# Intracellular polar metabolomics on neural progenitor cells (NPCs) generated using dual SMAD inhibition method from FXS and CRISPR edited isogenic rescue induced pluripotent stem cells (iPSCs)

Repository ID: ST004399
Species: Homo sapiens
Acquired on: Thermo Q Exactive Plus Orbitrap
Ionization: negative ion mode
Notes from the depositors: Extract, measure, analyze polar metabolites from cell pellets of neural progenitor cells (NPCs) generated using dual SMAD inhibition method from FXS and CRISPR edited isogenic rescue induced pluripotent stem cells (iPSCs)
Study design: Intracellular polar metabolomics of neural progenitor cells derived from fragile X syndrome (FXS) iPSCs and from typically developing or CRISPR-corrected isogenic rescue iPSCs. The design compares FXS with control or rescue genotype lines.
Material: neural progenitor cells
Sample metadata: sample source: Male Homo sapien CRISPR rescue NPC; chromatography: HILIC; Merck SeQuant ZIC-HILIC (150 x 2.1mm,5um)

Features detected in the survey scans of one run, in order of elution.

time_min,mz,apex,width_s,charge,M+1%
11.53,156.056,1.3e5,9,-,-
11.53,120.019,1.3e5,13,-,-
11.53,183.067,1.3e5,13,-,-
11.53,123.019,1.2e5,23,-,-
11.53,191.056,1.1e5,14,-,-
11.53,161.082,8.9e4,12,-,-
11.53,162.077,8.6e4,7,-,-
11.53,142.040,8.6e4,7,-,-
11.53,176.046,8.5e4,17,-,-
11.53,158.071,8.2e4,10,-,-
11.53,136.039,7.6e4,46,-,-
11.56,191.026,2.6e5,13,-,-
11.58,237.091,1.6e5,64,1,18
11.58,483.087,1.0e5,13,-,-
11.60,191.007,1.9e5,14,-,-
11.60,191.103,1.2e5,10,-,-
11.60,94.976,1.0e5,10,-,-
11.60,191.038,7.8e4,20,-,-
11.60,204.998,7.5e4,9,-,-
11.61,464.099,7.9e5,10,1,19
11.61,306.077,6.4e5,17,1,11
11.61,304.061,7.9e4,12,-,-
11.63,176.935,5.1e5,72,-,-
11.63,334.880,1.7e5,69,-,-
11.63,147.055,7.5e4,10,-,-
11.65,152.001,3.5e5,78,-,-
11.65,106.980,1.1e5,81,-,-
11.68,404.095,4.6e5,11,1,17
11.68,302.052,9.5e4,10,-,-
11.71,336.040,1.7e5,13,1,12
11.73,116.982,1.6e5,20,-,-
11.73,149.008,8.9e4,54,-,-
11.73,166.061,8.1e4,13,-,-
11.73,89.013,7.9e4,6,-,-
11.73,191.046,7.6e4,12,-,-
11.80,124.006,9.1e4,62,-,-
11.80,538.099,9.1e4,14,1,23
11.82,80.964,5.7e5,7,-,-
11.82,237.007,1.0e5,11,-,-
11.82,191.103,9.7e4,12,-,-
11.82,94.003,7.6e4,7,-,-
11.83,275.008,1.3e5,12,-,-
11.85,126.055,3.2e5,17,-,-
11.85,74.992,1.8e5,22,-,-
11.85,414.888,1.3e5,13,1,9
11.85,160.043,9.2e4,13,-,-
11.85,191.046,8.1e4,10,-,-
11.87,386.034,1.3e5,14,1,13
11.87,170.045,1.2e5,22,-,-
11.87,94.976,1.1e5,10,-,-
11.87,522.988,1.1e5,24,-,-
11.87,207.014,9.6e4,20,-,-
11.87,408.891,8.4e4,45,-,-
11.87,412.887,8.3e4,13,-,-
11.87,411.888,7.7e4,16,-,-
11.89,94.992,3.9e5,7,-,-
11.89,191.033,8.8e4,12,-,-
11.90,657.006,8.6e4,13,-,-
11.92,543.953,1.9e5,20,1,26
11.94,521.984,8.5e5,21,-,-
11.94,171.029,4.9e5,22,-,-
11.94,191.011,4.0e5,26,-,-
11.94,127.039,3.8e5,26,-,-
11.94,230.013,3.7e5,18,-,-
11.94,122.975,9.6e4,46,-,-
11.94,191.037,9.1e4,10,-,-
11.97,376.100,8.5e4,16,-,-
11.97,669.152,2.1e5,13,1,27
11.99,191.007,1.2e5,9,-,-
12.02,94.003,1.0e5,13,-,-
12.02,96.055,9.6e4,22,-,-
12.02,110.043,8.2e4,19,-,-
12.02,255.913,7.6e4,57,-,-
12.02,460.044,1.7e5,16,1,13
12.04,135.030,1.5e5,26,-,-
12.04,161.082,8.8e4,13,-,-
12.06,91.029,6.6e5,30,-,-
12.06,133.050,5.0e5,65,-,-
12.06,158.046,1.5e5,25,-,-
12.06,150.030,1.2e5,13,-,-
12.06,119.060,1.1e5,25,-,-
12.06,178.062,9.9e4,23,-,-
12.06,156.056,9.9e4,10,-,-
12.06,203.093,9.5e4,12,-,-
12.06,169.051,9.4e4,29,-,-
12.06,176.057,9.2e4,29,-,-
12.06,162.077,9.0e4,17,-,-
12.06,89.013,8.9e4,12,-,-
12.06,176.046,8.8e4,13,-,-
12.06,164.082,8.7e4,13,-,-
12.06,199.062,8.5e4,10,-,-
12.06,232.084,8.3e4,7,-,-
12.06,211.073,8.1e4,22,-,-
12.06,88.987,8.0e4,51,-,-
12.06,212.094,7.8e4,13,-,-
12.06,205.073,7.6e4,9,-,-
12.06,204.088,7.5e4,10,-,-
12.06,158.071,7.5e4,12,-,-
12.09,314.880,9.0e5,64,-,-
12.09,184.985,3.8e5,58,-,-
12.09,374.847,3.6e5,56,-,-
12.09,191.046,8.4e4,10,-,-
12.09,434.814,1.2e5,58,-,-
12.09,315.879,9.6e4,62,-,-
12.11,236.903,7.0e5,70,-,-
12.11,231.015,2.8e5,12,-,-
12.11,247.046,1.5e5,22,1,8
12.11,502.930,1.3e5,58,-,-
12.14,296.870,2.7e5,67,-,-
12.14,468.846,9.6e4,25,1,29
12.14,236.910,2.0e5,29,-,-
12.14,295.880,9.2e4,42,-,-
12.16,170.996,2.9e5,61,-,-
12.16,191.028,2.6e5,26,-,-
12.16,187.024,1.7e5,19,-,-
12.16,139.006,1.6e5,49,-,-
12.16,174.954,9.6e4,58,-,-
12.16,326.188,8.8e4,42,-,-
12.18,323.146,3.8e5,17,1,14
12.18,253.924,3.0e5,42,-,-
12.18,175.946,2.6e5,52,-,-
12.18,254.921,1.9e5,26,-,-
12.18,176.943,1.8e5,43,-,-
12.18,226.942,1.4e5,49,-,-
12.18,426.890,1.4e5,25,-,-
12.18,173.957,1.3e5,36,-,-
12.18,392.857,1.2e5,59,-,-
12.18,232.925,1.2e5,26,-,-
12.18,165.040,1.0e5,59,-,-
12.18,132.029,9.2e4,26,-,-
12.18,156.935,8.7e4,51,-,-
12.21,294.881,6.0e5,26,-,-
12.21,235.913,3.5e5,42,1,16
12.21,485.199,1.0e5,20,1,19
12.21,176.950,8.9e4,30,-,-
12.21,325.184,4.3e5,47,-,-
12.21,450.836,8.4e4,28,1,26
12.23,390.869,5.4e5,26,1,20
12.23,311.169,4.7e5,47,1,18
12.23,406.903,4.6e5,23,-,-
12.23,372.858,4.4e5,25,1,20
12.23,137.939,3.6e5,38,-,-
12.23,313.891,3.4e5,28,-,-
12.23,408.879,2.8e5,24,1,22
12.23,348.912,2.3e5,25,-,-
12.23,538.099,2.2e5,13,1,21
12.23,297.153,1.8e5,48,1,25
12.23,339.200,1.8e5,44,1,22
12.23,314.888,1.8e5,25,-,-
12.23,484.880,1.0e5,22,-,-
12.23,191.031,1.0e5,23,-,-
12.23,486.856,9.9e4,22,-,-
12.23,110.975,9.1e4,52,-,-
12.23,166.017,7.5e4,35,-,-
12.24,265.148,1.3e5,47,1,12
12.24,432.825,8.2e4,26,-,-
12.26,204.998,1.5e5,13,-,-
12.26,188.057,1.1e5,39,-,-
12.26,89.013,1.0e5,6,-,-
12.28,261.025,1.6e5,35,-,-
12.28,74.992,1.6e5,75,-,-
12.28,407.902,1.0e5,26,-,-
12.30,174.988,4.9e5,12,-,-
12.30,191.010,2.7e5,9,-,-
12.30,194.905,2.6e5,43,-,-
12.30,191.011,2.3e5,13,-,-
12.30,204.034,8.8e4,12,-,-
12.35,250.003,1.6e5,9,-,-
12.35,94.976,1.5e5,20,-,-
12.35,473.039,8.3e4,13,-,-
12.38,459.996,1.5e5,32,1,18
12.38,519.962,1.8e5,33,1,21
12.40,247.010,2.3e5,12,1,7
12.40,418.041,1.8e5,23,1,14
12.40,157.013,8.0e4,52,-,-
12.42,440.022,1.3e5,9,-,-
12.42,328.048,1.2e5,27,-,-
12.42,301.885,7.8e4,19,3,57
12.43,321.057,9.4e4,7,-,-
12.45,209.009,8.1e4,19,-,-
12.45,648.122,1.0e5,13,-,-
12.47,258.062,1.1e5,17,-,-
12.47,174.066,1.0e5,9,-,-
12.47,199.062,9.0e4,20,-,-
12.47,200.093,8.4e4,6,-,-
12.47,178.062,8.0e4,9,-,-
12.47,169.051,7.5e4,12,-,-
12.50,641.133,9.0e5,14,-,-
12.50,196.061,7.5e5,19,1,12
12.50,649.119,4.1e5,12,1,25
12.50,128.526,3.9e5,10,-,-
12.50,424.037,2.6e5,29,-,-
12.50,75.513,1.4e5,17,-,-
12.50,305.059,1.3e5,18,-,-
12.50,154.050,9.1e4,23,-,-
12.50,240.061,8.9e4,16,-,-
12.50,165.018,8.8e4,72,-,-
12.50,663.116,4.5e5,13,1,26
12.50,342.044,4.3e5,19,1,15
12.50,240.064,1.1e5,17,-,-
